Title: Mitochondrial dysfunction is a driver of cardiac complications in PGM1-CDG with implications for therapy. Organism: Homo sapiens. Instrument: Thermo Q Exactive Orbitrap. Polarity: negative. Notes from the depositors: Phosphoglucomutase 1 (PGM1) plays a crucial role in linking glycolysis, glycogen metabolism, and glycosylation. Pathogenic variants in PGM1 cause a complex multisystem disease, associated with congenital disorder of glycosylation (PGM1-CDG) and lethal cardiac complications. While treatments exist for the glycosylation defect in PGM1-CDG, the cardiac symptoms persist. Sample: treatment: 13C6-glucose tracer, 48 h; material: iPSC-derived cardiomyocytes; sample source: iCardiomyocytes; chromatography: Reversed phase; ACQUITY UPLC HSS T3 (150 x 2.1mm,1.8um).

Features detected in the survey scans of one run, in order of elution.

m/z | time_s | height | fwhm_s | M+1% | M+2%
166.996 | 861 | 6.1e6 | 14 | 5 | -
121.030 | 862 | 2.9e6 | 36 | - | -
313.017 | 862 | 1.0e6 | 12 | - | -
218.067 | 862 | 1.0e6 | 15 | 10 | -
248.999 | 862 | 6.8e5 | 16 | - | -
245.939 | 862 | 4.9e5 | 27 | - | -
116.929 | 864 | 1.6e7 | 2 | - | -
115.004 | 864 | 5.3e6 | 3 | - | -
227.017 | 864 | 8.7e5 | 20 | - | -
168.981 | 864 | 1.2e6 | 24 | - | -
189.077 | 864 | 6.1e5 | 29 | - | -
198.077 | 864 | 4.7e5 | 29 | - | -
130.944 | 866 | 1.0e7 | 4 | - | -
143.035 | 866 | 7.3e5 | 22 | - | -
130.087 | 866 | 5.5e5 | 35 | - | -
115.004 | 866 | 5.9e6 | 3 | - | -
129.056 | 866 | 2.6e6 | 40 | 6 | -
172.958 | 867 | 1.8e6 | 27 | - | -
125.061 | 867 | 4.9e5 | 40 | - | -
101.024 | 867 | 1.6e7 | 5 | - | -
122.025 | 868 | 2.6e6 | 36 | - | -
136.077 | 868 | 6.0e5 | 210 | - | -
588.076 | 868 | 4.3e5 | 10 | - | -
101.024 | 868 | 1.4e7 | 3 | - | -
264.963 | 868 | 5.1e5 | 16 | - | -
96.960 | 869 | 9.2e6 | 5 | - | -
103.040 | 869 | 4.9e6 | 37 | - | -
130.944 | 870 | 9.8e6 | 10 | - | -
243.051 | 871 | 6.7e5 | 16 | - | -
71.014 | 872 | 5.9e5 | 26 | - | -
115.004 | 874 | 7.8e6 | 11 | 5 | -
159.030 | 874 | 2.1e6 | 18 | 8 | -
116.929 | 875 | 1.6e7 | 18 | - | -
212.075 | 875 | 1.6e7 | 101 | - | -
173.009 | 875 | 1.3e6 | 18 | - | -
197.007 | 875 | 6.0e5 | 19 | - | -
201.077 | 878 | 5.8e5 | 30 | - | -
155.071 | 878 | 4.9e6 | 18 | - | -
173.082 | 878 | 4.1e6 | 19 | - | -
88.988 | 878 | 3.7e6 | 7 | - | -
194.927 | 878 | 3.0e6 | 6 | - | -
145.051 | 878 | 2.2e6 | 35 | 7 | -
116.929 | 879 | 1.5e7 | 2 | - | -
171.066 | 879 | 1.1e6 | 44 | 11 | -
341.017 | 879 | 4.7e5 | 13 | - | -
130.944 | 880 | 9.6e6 | 5 | - | -
131.071 | 880 | 1.3e6 | 50 | - | -
200.859 | 880 | 7.1e5 | 31 | - | -
147.020 | 880 | 6.8e5 | 41 | - | -
230.869 | 880 | 4.5e5 | 46 | - | -
216.909 | 883 | 2.8e6 | 21 | - | -
196.885 | 883 | 2.5e6 | 15 | - | -
118.942 | 883 | 6.0e5 | 21 | - | -
200.945 | 883 | 4.9e5 | 30 | - | -
194.927 | 884 | 1.0e7 | 10 | - | -
259.839 | 884 | 2.0e6 | 9 | - | -
332.189 | 884 | 4.5e5 | 26 | - | -
196.923 | 885 | 9.1e5 | 9 | - | -
336.858 | 885 | 4.4e5 | 21 | - | -
147.020 | 885 | 6.7e5 | 2 | - | -
133.014 | 886 | 1.2e7 | 4 | - | -
97.960 | 886 | 4.5e5 | 13 | - | -
141.056 | 888 | 1.7e6 | 39 | 9 | -
147.020 | 888 | 5.5e5 | 2 | - | -
147.030 | 888 | 2.7e6 | 5 | - | -
178.963 | 888 | 9.0e5 | 20 | - | -
115.040 | 889 | 1.2e7 | 3 | - | -
282.953 | 889 | 2.4e6 | 10 | 4 | 6
133.014 | 890 | 1.3e7 | 12 | - | -
116.983 | 890 | 1.6e6 | 27 | - | -
215.184 | 890 | 6.6e5 | 44 | - | -
184.986 | 890 | 8.5e6 | 14 | 3 | 1
205.035 | 890 | 3.0e6 | 22 | 7 | -
147.030 | 890 | 2.9e6 | 6 | - | -
284.911 | 890 | 1.3e6 | 10 | 10 | -
188.913 | 890 | 5.2e5 | 24 | - | -
187.061 | 890 | 5.1e5 | 53 | - | -
109.066 | 891 | 5.3e5 | 24 | - | -
153.056 | 892 | 4.2e6 | 23 | 8 | -
130.944 | 892 | 9.3e6 | 10 | - | -
88.988 | 892 | 7.0e6 | 24 | 2 | -
168.991 | 895 | 1.3e6 | 11 | - | -
302.033 | 895 | 5.5e5 | 20 | - | -
130.944 | 895 | 9.7e6 | 5 | - | -
214.181 | 895 | 4.8e6 | 66 | - | -
113.061 | 895 | 1.3e6 | 34 | - | -
284.111 | 896 | 6.6e5 | 19 | - | -
159.066 | 897 | 1.2e6 | 85 | - | -
147.020 | 898 | 7.2e5 | 10 | - | -
127.077 | 900 | 4.8e6 | 56 | - | -
147.030 | 900 | 3.3e6 | 7 | - | -
156.067 | 900 | 1.2e6 | 37 | 8 | -
402.995 | 900 | 7.4e5 | 15 | 11 | -
260.150 | 900 | 6.0e5 | 86 | - | -
133.014 | 902 | 1.2e7 | 12 | - | -
173.082 | 902 | 6.8e6 | 39 | 9 | -
280.158 | 902 | 1.6e6 | 28 | - | -
226.145 | 902 | 1.6e6 | 91 | 16 | -
200.129 | 902 | 1.5e6 | 41 | - | -
119.035 | 905 | 4.8e6 | 31 | - | -
130.944 | 906 | 1.1e7 | 10 | - | -
111.082 | 906 | 4.5e6 | 41 | 8 | -
129.092 | 906 | 9.5e5 | 35 | - | -
155.071 | 906 | 8.1e6 | 41 | 9 | -
158.119 | 906 | 4.4e6 | 87 | - | -
147.030 | 906 | 3.0e6 | 49 | - | -
177.041 | 906 | 5.3e5 | 29 | - | -
113.022 | 907 | 1.4e6 | 61 | - | -
99.006 | 907 | 7.2e5 | 58 | - | -
155.002 | 907 | 5.9e6 | 74 | - | -
141.018 | 909 | 7.5e5 | 6 | - | -
130.944 | 910 | 1.1e7 | 7 | - | -
185.009 | 911 | 2.9e6 | 15 | 7 | -
280.158 | 911 | 1.1e6 | 2 | - | -
127.077 | 911 | 4.2e6 | 5 | - | -
97.030 | 912 | 4.3e5 | 24 | - | -
145.087 | 913 | 1.1e7 | 8 | - | -
186.974 | 913 | 5.3e5 | 43 | - | -
172.958 | 914 | 2.0e6 | 46 | - | -
145.062 | 915 | 5.9e5 | 83 | - | -
178.973 | 915 | 4.4e5 | 50 | - | -
352.158 | 916 | 7.2e5 | 39 | 15 | -
181.010 | 916 | 5.2e5 | 47 | - | -
227.090 | 917 | 5.2e5 | 33 | - | -
145.087 | 918 | 1.5e7 | 9 | - | -
130.944 | 918 | 1.2e7 | 11 | - | -
175.098 | 918 | 7.9e6 | 36 | 8 | -
103.040 | 918 | 4.9e6 | 179 | - | -
223.020 | 918 | 1.6e6 | 58 | - | -
161.082 | 918 | 7.5e5 | 39 | - | -
185.082 | 923 | 4.4e5 | 94 | - | -
119.035 | 925 | 5.6e6 | 16 | - | -
165.019 | 925 | 5.3e5 | 21 | - | -
173.009 | 928 | 5.5e6 | 4 | - | -
186.114 | 929 | 1.3e6 | 34 | 10 | -
143.035 | 931 | 1.2e7 | 11 | - | -
145.087 | 931 | 1.6e7 | 15 | 9 | -
130.944 | 931 | 1.1e7 | 15 | - | -
133.014 | 931 | 8.2e6 | 6 | - | -
119.035 | 931 | 5.4e6 | 28 | - | -
115.004 | 931 | 7.3e5 | 95 | - | -
272.114 | 933 | 4.3e5 | 30 | - | -
173.009 | 935 | 7.8e6 | 6 | - | -
208.134 | 935 | 2.8e6 | 102 | - | -
129.019 | 936 | 3.0e6 | 21 | 5 | -
286.238 | 936 | 5.4e5 | 57 | - | -
259.202 | 936 | 4.4e5 | 50 | - | -
173.009 | 937 | 9.2e6 | 10 | 6 | 1
200.093 | 938 | 3.5e6 | 27 | 10 | -
85.030 | 938 | 9.5e5 | 39 | - | -
210.150 | 938 | 7.0e5 | 73 | - | -
143.035 | 939 | 1.3e7 | 5 | - | -
99.045 | 939 | 3.1e6 | 29 | - | -
143.035 | 943 | 1.2e7 | 3 | 7 | -
664.117 | 944 | 4.9e5 | 14 | - | -
143.035 | 945 | 8.8e6 | 5 | - | -
426.022 | 945 | 3.8e6 | 20 | 11 | -
360.970 | 946 | 1.4e6 | 21 | - | -
338.988 | 947 | 1.4e7 | 19 | 7 | 3
166.975 | 947 | 4.3e5 | 14 | - | -
143.035 | 949 | 6.8e6 | 8 | - | -
99.082 | 950 | 6.2e5 | 68 | - | -
130.944 | 955 | 1.1e7 | 14 | - | -
155.002 | 955 | 4.1e6 | 280 | - | -
205.035 | 955 | 1.0e6 | 23 | 9 | -
195.033 | 955 | 6.1e5 | 21 | - | -
111.009 | 956 | 8.1e6 | 20 | 6 | -
170.119 | 956 | 2.7e6 | 134 | - | -
213.002 | 956 | 1.0e6 | 22 | - | -
121.030 | 957 | 9.1e6 | 11 | - | -
268.119 | 957 | 6.7e6 | 29 | - | -
119.035 | 959 | 4.6e6 | 2 | - | -
269.122 | 959 | 9.1e5 | 29 | - | -
368.999 | 959 | 6.2e5 | 19 | - | -
130.944 | 960 | 1.0e7 | 2 | - | -
121.030 | 961 | 1.0e7 | 3 | - | -
191.016 | 961 | 1.0e6 | 16 | - | -
116.929 | 962 | 1.4e7 | 5 | - | -
121.030 | 964 | 1.1e7 | 3 | 8 | -
191.023 | 965 | 7.4e5 | 5 | 18 | -
121.030 | 967 | 9.6e6 | 15 | - | -
175.061 | 968 | 1.3e7 | 24 | 8 | 1
300.181 | 970 | 4.6e5 | 78 | 18 | -
130.944 | 971 | 1.3e7 | 4 | - | -
119.035 | 971 | 5.0e6 | 6 | - | -
172.098 | 976 | 3.4e6 | 40 | 9 | -
100.934 | 979 | 5.7e6 | 101 | - | -
214.145 | 979 | 6.5e5 | 81 | - | -
119.035 | 980 | 5.6e6 | 10 | - | -
116.921 | 981 | 3.6e6 | 145 | - | -
99.926 | 984 | 2.3e6 | 50 | - | -
131.071 | 984 | 1.7e6 | 46 | - | -
132.924 | 984 | 4.0e6 | 113 | - | -
180.103 | 986 | 5.3e5 | 79 | - | -
130.944 | 987 | 1.4e7 | 15 | - | -
100.934 | 987 | 6.1e6 | 8 | - | -
119.035 | 987 | 5.4e6 | 4 | - | -
159.103 | 989 | 1.3e7 | 8 | - | -
100.934 | 990 | 6.0e6 | 4 | - | -
119.035 | 990 | 4.9e6 | 7 | - | -
